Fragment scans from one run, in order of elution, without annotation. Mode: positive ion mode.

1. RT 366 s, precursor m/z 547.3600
20-100%: 487.278, 488.461, 529.339, 530.488
0-20%: 478.392, 479.319, 491.291, 509.150, 514.931, 538.821

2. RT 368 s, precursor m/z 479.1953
20-100%: 423.157, 447.189
0-20%: 339.184, 367.158, 369.220, 391.085

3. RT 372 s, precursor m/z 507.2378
20-100%: 400.035, 414.744, 490.334
0-20%: 406.379, 419.453, 447.140, 449.177, 463.361, 489.229, 498.827

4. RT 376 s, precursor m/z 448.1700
20-100%: 161.036, 162.039, 335.045, 336.048, 391.107, 392.110, 448.173
0-20%: 179.047, 180.051, 259.013

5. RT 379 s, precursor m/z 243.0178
20-100%: 146.985, 165.001, 212.957
0-20%: 96.979, 99.013, 117.048, 210.996, 225.130

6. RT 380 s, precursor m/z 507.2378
20-100%: 399.932, 406.425, 414.830, 447.237, 449.179, 489.372, 490.419, 498.881
0-20%: 379.935, 435.172

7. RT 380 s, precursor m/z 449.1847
20-100%: 117.010, 118.013, 147.020, 165.031, 243.018, 244.022
0-20%: 148.024, 179.047, 213.007, 418.163

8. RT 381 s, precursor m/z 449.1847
20-100%: 243.036, 244.002, 418.191
0-20%: 147.009, 165.085, 417.177

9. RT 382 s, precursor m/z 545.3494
20-100%: 184.111, 485.255, 487.258, 526.432, 527.435, 528.312, 545.357
0-20%: 510.341, 512.992, 515.329

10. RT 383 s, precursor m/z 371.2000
20-100%: 158.999, 215.079, 355.073
0-20%: 83.061, 101.056, 165.028, 211.016, 315.195

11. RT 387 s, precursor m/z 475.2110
20-100%: 307.109, 363.172
0-20%: 120.994, 134.131, 213.054, 289.086, 415.172, 419.238, 424.335, 434.124

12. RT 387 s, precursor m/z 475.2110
20-100%: 419.198
0-20%: 363.198, 415.127, 434.085, 439.236, 442.383, 443.382, 457.361, 458.268, 475.218

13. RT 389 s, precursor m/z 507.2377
20-100%: 447.018, 449.372, 489.293, 498.986
0-20%: 241.020, 461.114, 463.269, 471.259, 476.893, 490.410

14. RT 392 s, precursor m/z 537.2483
20-100%: 477.223, 479.219, 519.405, 520.204, 528.251
0-20%: 433.261, 478.361, 501.272, 504.097, 518.486

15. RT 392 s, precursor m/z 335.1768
20-100%: 243.197, 271.218, 279.134, 317.246
0-20%: 213.232, 215.143, 223.060, 277.202, 281.216, 303.350

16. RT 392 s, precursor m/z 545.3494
20-100%: 184.073
0-20%: 185.077, 345.138

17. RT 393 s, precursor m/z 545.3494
20-100%: 184.080, 485.242, 486.272, 527.307, 528.264
0-20%: 185.088, 405.291, 487.280, 509.312, 526.378

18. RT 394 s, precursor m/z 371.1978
20-100%: 158.989, 215.034
0-20%: 83.044, 100.997, 164.984, 211.032, 315.117, 353.288

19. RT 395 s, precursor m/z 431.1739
20-100%: 271.162, 335.182, 375.110
0-20%: 215.156, 243.161, 279.114, 319.069, 353.276, 395.297, 413.313

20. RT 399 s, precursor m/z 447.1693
20-100%: 209.123, 223.013, 259.020, 279.090, 335.067, 336.124, 391.127, 392.113
0-20%: 280.112, 430.430

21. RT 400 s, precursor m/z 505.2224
20-100%: 487.360, 488.315
0-20%: 445.339, 447.248, 472.409, 473.313, 486.307

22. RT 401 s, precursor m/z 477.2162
20-100%: 183.042, 229.002
0-20%: 162.110, 163.117, 165.031, 187.138, 191.090, 192.096, 209.123, 357.149

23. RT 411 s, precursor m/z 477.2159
20-100%: 183.042, 229.002
0-20%: 117.010, 133.086, 165.031, 167.994, 357.146, 379.107, 396.701, 435.169

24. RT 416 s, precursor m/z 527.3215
20-100%: 191.143
0-20%: 135.080, 149.096, 163.148

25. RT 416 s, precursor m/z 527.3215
20-100%: 191.101, 398.086, 454.117, 510.167
0-20%: 135.023, 467.076

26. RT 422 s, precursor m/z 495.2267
20-100%: 211.104, 385.250, 435.252, 437.274, 439.250, 463.329, 476.434, 477.306, 478.384
0-20%: 327.269

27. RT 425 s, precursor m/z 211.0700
20-100%: 147.156, 193.059
0-20%: 109.128, 123.089, 153.166, 161.058, 165.149, 169.055, 175.181, 183.082

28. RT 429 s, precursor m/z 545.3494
20-100%: 261.043, 279.053, 489.215
0-20%: 235.066, 267.162, 345.138, 357.125, 545.348

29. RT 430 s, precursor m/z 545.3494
20-100%: 485.109, 489.237, 527.391
0-20%: 317.121, 345.225, 438.042, 487.373, 500.509, 509.222, 528.290

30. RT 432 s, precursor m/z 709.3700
20-100%: 481.139, 633.469, 649.516, 651.324, 691.337, 692.460
0-20%: 611.125, 648.526, 664.877, 673.178

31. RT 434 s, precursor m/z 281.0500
20-100%: 245.276, 263.185
0-20%: 168.169, 205.149, 206.203, 207.168, 211.224, 221.147, 235.197, 239.073

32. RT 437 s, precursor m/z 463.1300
20-100%: 163.116, 311.140, 337.192, 367.202, 403.082, 421.090, 431.174
0-20%: 179.047, 281.129, 407.176

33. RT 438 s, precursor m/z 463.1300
20-100%: 179.054, 367.188, 403.129, 405.132, 407.107, 427.252, 431.161, 444.416, 445.297, 446.160

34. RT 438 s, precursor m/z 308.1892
20-100%: 171.168, 176.065, 267.145, 290.212
0-20%: 102.127, 129.063, 218.131, 272.233, 285.151, 291.122

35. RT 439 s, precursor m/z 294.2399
20-100%: 194.166, 258.162, 276.267, 277.261
0-20%: 140.186, 182.178, 190.119, 236.190, 253.090, 266.254

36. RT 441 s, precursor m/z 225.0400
20-100%: 166.957, 209.029
0-20%: 123.080, 165.092, 179.107, 207.103, 211.008

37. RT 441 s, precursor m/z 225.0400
20-100%: 207.076, 209.009
0-20%: 165.104, 179.180, 197.162, 208.165, 211.056

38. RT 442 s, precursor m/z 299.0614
20-100%: 281.201, 283.098
0-20%: 239.115, 241.224, 253.228, 257.286, 263.183, 264.285, 267.253, 280.250

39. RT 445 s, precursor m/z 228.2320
20-100%: 175.191, 193.177, 210.081, 211.169
0-20%: 59.078, 107.136, 139.964, 158.137, 170.134, 209.187

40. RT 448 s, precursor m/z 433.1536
20-100%: 279.131, 321.038, 335.200, 377.083
0-20%: 159.121, 215.135, 223.046, 245.030, 271.212, 401.349

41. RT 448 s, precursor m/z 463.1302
20-100%: 163.117, 164.123, 281.130, 311.141, 337.188, 367.203, 431.174
0-20%: 165.180, 229.095, 310.367

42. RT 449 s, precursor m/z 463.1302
20-100%: 179.014, 285.122, 373.271, 375.200, 401.306, 403.192, 431.130, 445.322, 446.220
0-20%: 163.092

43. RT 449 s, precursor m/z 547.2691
20-100%: 491.135, 529.349, 530.412
0-20%: 284.079, 319.092, 459.188, 487.210, 489.145, 503.155, 511.345

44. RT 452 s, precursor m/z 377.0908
20-100%: 279.076, 320.998
0-20%: 215.128, 223.055, 359.254

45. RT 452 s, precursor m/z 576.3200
20-100%: 349.166
0-20%: 95.085, 97.102, 174.052, 250.214, 348.182, 424.293, 459.248

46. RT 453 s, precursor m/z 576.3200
20-100%: 349.128, 559.352
0-20%: 348.203, 491.185, 515.501, 516.453, 518.360, 520.303, 557.526, 558.425

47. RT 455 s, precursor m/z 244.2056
20-100%: 163.181, 167.069, 181.087, 226.229, 227.226
0-20%: 121.097, 126.075, 147.072, 156.167, 201.988

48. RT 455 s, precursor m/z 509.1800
20-100%: 509.185
0-20%: 117.010, 162.111, 163.117, 191.090, 192.096, 209.122, 210.129, 321.029, 453.123

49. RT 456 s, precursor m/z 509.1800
20-100%: 191.079, 192.098, 209.121, 210.112, 335.197, 453.111, 491.596
0-20%: 271.227, 321.008, 397.033

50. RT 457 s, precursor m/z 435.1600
20-100%: 280.069, 323.079, 337.198, 377.231, 378.101, 379.109, 417.296
0-20%: 281.077, 321.102, 322.058

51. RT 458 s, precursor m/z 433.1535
20-100%: 279.105, 320.997, 335.149, 377.079, 433.150
0-20%: 215.113, 222.988, 244.973, 271.312

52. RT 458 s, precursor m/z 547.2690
20-100%: 487.050, 489.190, 491.176, 503.484, 511.190, 528.701, 529.358, 530.421
0-20%: 284.228, 459.198

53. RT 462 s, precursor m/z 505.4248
20-100%: 447.379
0-20%: 445.267, 487.396, 488.296

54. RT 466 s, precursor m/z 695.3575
20-100%: 686.731, 687.503
0-20%: 590.156, 629.451, 637.494, 639.209, 657.028, 658.950, 660.417, 677.207

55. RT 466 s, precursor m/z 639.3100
20-100%: 527.186, 582.246, 583.249
0-20%: 337.024, 338.027, 393.086, 394.090, 395.091, 526.183, 639.312

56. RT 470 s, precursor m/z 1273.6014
20-100%: 525.182, 581.243, 637.305
0-20%: 337.026, 393.087, 469.101

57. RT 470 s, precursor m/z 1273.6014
20-100%: 581.296, 637.362
0-20%: 525.202

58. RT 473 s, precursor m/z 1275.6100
20-100%: 581.201, 582.209, 637.285, 638.259, 639.252
0-20%: 525.091, 526.163, 527.185, 583.161

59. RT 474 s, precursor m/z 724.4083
20-100%: 341.287, 442.386, 637.531, 638.460, 663.435, 706.733, 707.664
0-20%: 481.517, 666.504, 705.633

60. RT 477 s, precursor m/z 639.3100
20-100%: 527.186, 582.246, 583.248
0-20%: 337.023, 338.027, 393.086, 394.089, 395.091, 526.183, 639.312

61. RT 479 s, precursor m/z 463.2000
20-100%: 163.052, 193.062, 257.034, 463.201
0-20%: 161.036, 165.067, 177.068, 179.047, 197.057, 211.073

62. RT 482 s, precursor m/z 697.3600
20-100%: 625.915, 637.313, 688.905
0-20%: 581.758, 626.548, 638.349, 639.431, 659.331, 679.398, 689.542

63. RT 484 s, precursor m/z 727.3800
20-100%: 613.269, 669.332, 727.383
0-20%: 369.183, 557.208

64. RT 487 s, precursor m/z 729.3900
20-100%: 369.182, 613.271, 614.274, 615.273, 669.331, 670.334, 671.341
0-20%: 313.121, 370.185, 558.213

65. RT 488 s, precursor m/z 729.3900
20-100%: 670.364, 671.346
0-20%: 669.387

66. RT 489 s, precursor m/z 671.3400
20-100%: 181.026, 313.120, 369.183, 370.186, 371.189, 558.210, 559.212, 614.272, 615.275, 671.338

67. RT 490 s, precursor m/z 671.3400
20-100%: 613.744, 614.389, 615.188
0-20%: 369.219, 370.190, 558.226

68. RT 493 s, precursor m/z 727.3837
20-100%: 369.182, 613.269, 669.331
0-20%: 129.134, 393.883, 421.406, 557.208, 622.859, 625.101, 656.173

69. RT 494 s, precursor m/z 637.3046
20-100%: 525.180, 581.243
0-20%: 337.024, 393.086, 469.117, 637.305

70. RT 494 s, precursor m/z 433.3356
20-100%: 163.117, 205.105, 206.111, 223.138, 373.316
0-20%: 162.111, 191.112, 192.096, 204.099, 372.310

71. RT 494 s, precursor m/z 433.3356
20-100%: 223.175, 400.457, 401.356
0-20%: 205.232, 206.199, 372.410, 373.374, 414.391, 415.379

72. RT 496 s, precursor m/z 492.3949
20-100%: 433.441, 434.326, 447.299, 475.307
0-20%: 223.109, 334.222, 449.305, 464.685, 473.435, 474.241

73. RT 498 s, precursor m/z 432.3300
20-100%: 222.142, 400.334
0-20%: 204.176, 205.152, 371.369, 372.355, 399.484, 413.397, 414.371

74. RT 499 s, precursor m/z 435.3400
20-100%: 163.116, 164.121, 205.105, 206.110, 207.115, 208.118, 224.142
0-20%: 223.138, 225.145, 375.322

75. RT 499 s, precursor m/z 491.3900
20-100%: 125.098, 141.113, 209.233, 234.907, 291.786, 371.151, 427.981, 454.024, 465.088

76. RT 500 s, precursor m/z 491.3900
20-100%: 431.259, 433.381, 472.709, 473.396, 474.513
0-20%: 403.331, 432.369, 455.216, 482.259, 483.059

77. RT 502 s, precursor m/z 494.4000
20-100%: 267.176, 285.252, 434.246, 435.295, 436.290, 450.384, 458.207, 475.334, 476.352, 477.367

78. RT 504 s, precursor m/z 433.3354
20-100%: 163.117, 164.121, 205.105, 206.110, 207.115, 223.138, 224.142
0-20%: 162.111, 373.314, 374.319

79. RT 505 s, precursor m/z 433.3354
20-100%: 206.135, 223.153, 224.153, 374.354, 401.376, 402.348, 415.402, 416.373
0-20%: 205.128, 373.371

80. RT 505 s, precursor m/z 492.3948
20-100%: 433.313, 434.355, 435.288, 448.663, 457.153, 465.546, 474.326, 475.380, 476.324
0-20%: 450.323

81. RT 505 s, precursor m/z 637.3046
20-100%: 525.180, 581.243, 637.304
0-20%: 337.024, 393.086, 469.118

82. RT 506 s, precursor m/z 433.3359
20-100%: 163.117, 205.105, 206.111, 223.138, 373.315
0-20%: 133.108, 162.110, 191.112, 204.099, 372.309

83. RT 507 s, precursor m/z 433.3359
20-100%: 223.117, 401.301
0-20%: 205.094, 206.084, 372.338, 373.276, 400.307, 414.326, 415.347

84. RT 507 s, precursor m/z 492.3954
20-100%: 428.998, 432.160, 446.539, 447.323, 456.440, 457.323, 464.066, 474.345, 475.334, 483.844

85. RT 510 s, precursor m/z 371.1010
20-100%: 266.999, 285.010, 355.070
0-20%: 149.045, 268.978, 281.051, 299.061, 339.038

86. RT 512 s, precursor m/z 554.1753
20-100%: 153.848, 255.235, 326.203, 327.203, 534.820

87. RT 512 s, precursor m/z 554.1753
20-100%: 326.162, 371.016, 494.376, 536.326, 537.338
0-20%: 327.148, 495.289, 518.463, 519.260, 535.334

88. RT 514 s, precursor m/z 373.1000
20-100%: 268.996, 283.263, 284.266, 287.007, 357.068
0-20%: 266.999, 267.998, 283.049, 285.009, 286.010

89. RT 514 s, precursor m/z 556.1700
20-100%: 371.011, 373.127, 521.211, 537.399, 538.639, 539.390
0-20%: 371.972, 471.173, 496.812, 497.968

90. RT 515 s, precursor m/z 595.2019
20-100%: 535.272, 537.344, 559.461, 576.593, 577.566
0-20%: 507.382, 519.239, 536.346, 578.917, 585.988

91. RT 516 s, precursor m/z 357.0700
20-100%: 266.957, 267.960, 268.976, 287.075
0-20%: 269.941, 270.908, 285.074, 286.023, 339.374, 341.112

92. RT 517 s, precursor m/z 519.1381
20-100%: 149.045, 281.051, 299.062
0-20%: 147.065, 221.085, 306.866, 326.965, 341.017, 344.974, 415.038

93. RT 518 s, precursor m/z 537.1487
20-100%: 477.227, 479.356, 504.181, 519.899
0-20%: 281.241, 407.106, 449.017, 493.333, 518.423, 528.220

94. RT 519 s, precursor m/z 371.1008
20-100%: 266.999, 285.010, 355.070
0-20%: 146.092, 149.045, 268.977, 281.051, 299.061, 339.038

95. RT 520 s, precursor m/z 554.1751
20-100%: 371.058, 519.165, 537.117
0-20%: 445.236, 469.067, 493.344, 495.277, 512.828, 535.658, 536.375

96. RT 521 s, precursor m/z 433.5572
20-100%: 133.083
0-20%: 114.066, 133.107

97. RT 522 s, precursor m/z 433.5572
20-100%: 133.069
0-20%: 114.086, 223.111, 279.134, 321.094, 335.296, 377.132, 401.348

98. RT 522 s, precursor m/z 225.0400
20-100%: 209.029
0-20%: 156.996, 165.092, 166.958, 179.107, 183.115, 184.892, 207.032, 207.101, 211.007

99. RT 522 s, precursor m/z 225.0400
20-100%: 207.154, 209.054
0-20%: 165.215, 167.113, 179.155, 183.134, 197.143, 211.083

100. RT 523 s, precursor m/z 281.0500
20-100%: 245.298, 263.220
0-20%: 177.136, 206.167, 207.176, 221.216, 223.112, 235.200, 246.312, 264.297

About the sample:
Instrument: LTQ Velos ETD
Method: LC-MS/MS lipidomics, positive mode
Run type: pooled QC
Data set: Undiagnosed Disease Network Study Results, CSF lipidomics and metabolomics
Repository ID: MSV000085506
